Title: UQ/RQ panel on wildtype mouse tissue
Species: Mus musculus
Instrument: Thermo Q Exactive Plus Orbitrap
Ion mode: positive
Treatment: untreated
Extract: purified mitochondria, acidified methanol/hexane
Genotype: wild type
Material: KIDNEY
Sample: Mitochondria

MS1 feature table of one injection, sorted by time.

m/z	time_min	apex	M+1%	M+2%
831.956	9.74	9.4e4	83	-
605.361	9.74	9.4e4	-	-
856.971	9.74	9.3e4	-	-
868.967	9.74	8.2e4	88	-
779.583	9.74	8.0e4	-	-
711.513	9.74	7.1e4	-	-
609.389	9.74	4.1e4	-	-
769.988	9.74	1.6e5	-	-
852.953	9.74	1.6e5	-	-
786.996	9.74	1.5e5	-	-
890.442	9.74	1.5e5	-	-
891.450	9.74	1.4e5	-	-
879.468	9.74	1.4e5	82	100
844.950	9.74	1.4e5	164	-
895.487	9.74	1.3e5	-	-
841.950	9.74	1.3e5	-	-
779.469	9.74	1.1e5	-	-
838.963	9.74	9.4e4	-	-
718.564	9.74	9.2e4	-	-
830.972	9.74	8.3e4	-	-
731.574	9.74	5.8e4	-	-
892.456	9.74	1.5e5	-	-
790.014	9.74	1.3e5	-	-
850.965	9.74	1.2e5	-	-
880.469	9.74	1.2e5	-	-
874.471	9.74	1.1e5	-	-
901.461	9.74	1.0e5	-	-
941.440	9.74	9.0e4	-	-
699.405	9.74	5.3e4	-	-
843.953	9.74	1.1e5	-	-
852.463	9.75	1.2e5	-	-
790.005	9.75	1.2e5	-	-
871.952	9.75	6.4e4	-	-
619.193	9.75	3.9e4	-	-
716.537	9.75	5.2e4	-	-
796.999	9.75	8.8e4	-	-
634.369	9.75	4.2e4	-	-
911.450	9.75	7.9e4	-	-
759.995	9.75	7.5e4	-	-
902.470	9.75	7.5e4	-	-
862.632	9.75	4.8e4	-	-
800.450	9.76	7.6e4	-	-
882.455	9.76	7.6e4	-	-
976.775	9.76	5.7e4	-	-
826.471	9.76	9.7e4	-	-
771.506	9.76	1.3e5	-	-
740.304	9.76	1.4e5	-	-
799.673	9.76	1.2e5	-	-
829.552	9.76	8.8e4	-	-
730.570	9.76	6.5e4	-	-
875.731	9.76	5.9e4	-	-
951.762	9.76	4.9e4	-	-
874.484	9.76	1.0e5	-	-
803.472	9.76	9.1e4	-	-
908.486	9.76	6.6e4	-	-
884.746	9.76	5.7e4	-	-
610.336	9.76	5.6e4	-	-
774.001	9.76	4.3e4	-	-
602.518	9.76	3.5e4	-	-
805.458	9.77	1.5e5	-	-
766.828	9.77	1.1e5	-	-
786.007	9.77	1.0e5	-	-
740.169	9.77	6.7e4	-	-
906.490	9.77	6.7e4	-	-
624.350	9.77	6.0e4	-	-
783.988	9.77	4.7e4	-	-
701.560	9.77	1.1e5	-	-
902.732	9.77	1.0e5	-	-
940.454	9.77	1.0e5	-	-
851.486	9.77	9.8e4	-	-
848.606	9.77	4.8e4	-	-
652.406	9.77	4.7e4	-	-
719.571	9.77	4.7e4	-	-
735.448	9.77	9.7e4	35	-
706.543	9.77	9.0e4	-	-
690.397	9.77	3.9e4	-	-
766.307	9.77	1.0e5	-	-
807.999	9.77	6.3e4	-	-
945.496	9.77	5.1e4	-	-
859.739	9.77	5.0e4	-	-
648.387	9.77	4.0e4	-	-
833.714	9.77	3.6e4	-	-
909.508	9.78	7.2e4	-	-
764.986	9.78	4.3e4	-	-
912.738	9.78	4.0e4	-	-
823.605	9.78	3.9e4	-	-
800.672	9.78	7.5e4	-	-
852.482	9.78	5.7e4	-	-
830.437	9.78	1.1e5	-	-
804.455	9.78	9.3e4	-	-
652.421	9.78	3.6e4	-	-
890.440	9.78	9.2e4	-	-
826.467	9.78	5.9e4	-	-
889.427	9.78	4.8e4	-	-
862.429	9.79	1.1e5	-	-
779.592	9.79	1.0e5	-	-
766.769	9.79	6.9e4	-	-
771.505	9.79	1.2e5	-	-
829.544	9.79	1.1e5	-	-
831.431	9.79	9.3e4	-	-
916.455	9.79	5.7e4	-	-
831.700	9.79	5.3e4	-	-
779.986	9.79	5.2e4	-	-
726.534	9.79	4.0e4	-	-
804.570	9.79	1.4e5	-	-
844.458	9.79	8.1e4	-	-
842.444	9.79	8.0e4	-	-
881.438	9.79	5.9e4	-	-
805.005	9.79	5.8e4	-	-
918.477	9.79	4.7e4	-	-
928.585	9.79	7.9e4	-	-
816.701	9.79	7.0e4	-	-
876.541	9.79	5.9e4	-	-
907.493	9.79	5.9e4	-	-
740.169	9.79	4.7e4	-	-
766.249	9.79	1.1e5	-	-
874.711	9.79	8.0e4	-	-
797.603	9.79	7.5e4	-	-
636.384	9.79	5.7e4	-	-
764.239	9.79	5.4e4	-	-
894.477	9.79	4.7e4	-	-
798.016	9.79	4.6e4	-	-
872.469	9.80	5.8e4	-	-
916.463	9.80	5.7e4	-	-
734.301	9.80	4.1e4	-	-
858.435	9.80	1.3e5	-	-
852.492	9.80	6.1e4	-	-
846.444	9.80	9.9e4	-	-
842.432	9.80	8.6e4	-	-
793.999	9.80	5.8e4	-	-
921.480	9.80	5.4e4	-	-
818.462	9.80	4.4e4	-	-
870.451	9.80	9.3e4	-	-
929.592	9.80	5.3e4	-	-
849.470	9.81	5.2e4	-	-
909.554	9.81	1.1e5	-	-
912.559	9.81	1.0e5	-	-
839.424	9.81	7.2e4	-	-
827.473	9.81	5.1e4	-	-
767.254	9.81	4.7e4	-	-
822.460	9.81	1.4e5	-	-
797.595	9.81	6.7e4	-	-
965.481	9.81	6.1e4	-	-
823.620	9.81	4.3e4	-	-
795.473	9.81	3.5e4	-	-
860.434	9.82	1.2e5	-	-
926.489	9.82	4.3e4	-	-
839.561	9.82	9.5e4	-	-
950.759	9.82	4.5e4	-	-
706.546	9.82	7.7e4	-	-
748.421	9.82	7.4e4	-	-
863.426	9.82	6.4e4	-	-
886.562	9.82	3.8e4	-	-
851.488	9.82	7.4e4	-	-
847.468	9.82	5.7e4	-	-
933.545	9.82	5.6e4	-	-
878.420	9.82	5.3e4	-	-
917.459	9.82	4.9e4	-	-
803.478	9.82	4.8e4	-	-
894.467	9.82	4.4e4	-	-
706.538	9.82	7.0e4	-	-
846.464	9.82	5.2e4	-	-
805.573	9.83	7.9e4	-	-
977.429	9.83	4.4e4	-	-
877.554	9.83	6.0e4	-	-
931.446	9.83	4.8e4	-	-
870.445	9.83	7.7e4	-	-
798.559	9.83	7.1e4	-	-
852.400	9.83	5.1e4	-	-
934.557	9.83	4.5e4	-	-
916.446	9.83	3.5e4	-	-
841.431	9.83	1.4e5	-	-
902.752	9.83	7.7e4	-	-
913.589	9.83	4.4e4	-	-
608.385	9.83	4.4e4	-	-
892.471	9.83	6.4e4	-	-
907.471	9.83	5.3e4	-	-
873.477	9.83	4.5e4	-	-
888.430	9.83	3.9e4	-	-
806.447	9.84	6.4e4	-	-
898.467	9.84	6.3e4	91	-
823.621	9.84	4.0e4	-	-
824.456	9.84	1.5e5	56	-
944.496	9.84	7.8e4	-	-
718.579	9.84	7.0e4	-	-
880.420	9.84	1.3e5	-	-
823.447	9.84	8.5e4	-	-
906.481	9.84	6.8e4	-	-
886.431	9.84	4.5e4	-	-
935.448	9.84	3.7e4	-	-
872.450	9.84	7.4e4	-	-
794.455	9.84	4.9e4	-	-
937.454	9.84	1.6e5	-	-
966.492	9.84	7.9e4	-	-
728.558	9.84	7.2e4	-	-
881.456	9.84	7.0e4	-	-
913.447	9.84	6.6e4	-	-
800.684	9.84	6.4e4	-	-
797.545	9.84	6.1e4	-	-
827.454	9.84	5.3e4	-	-
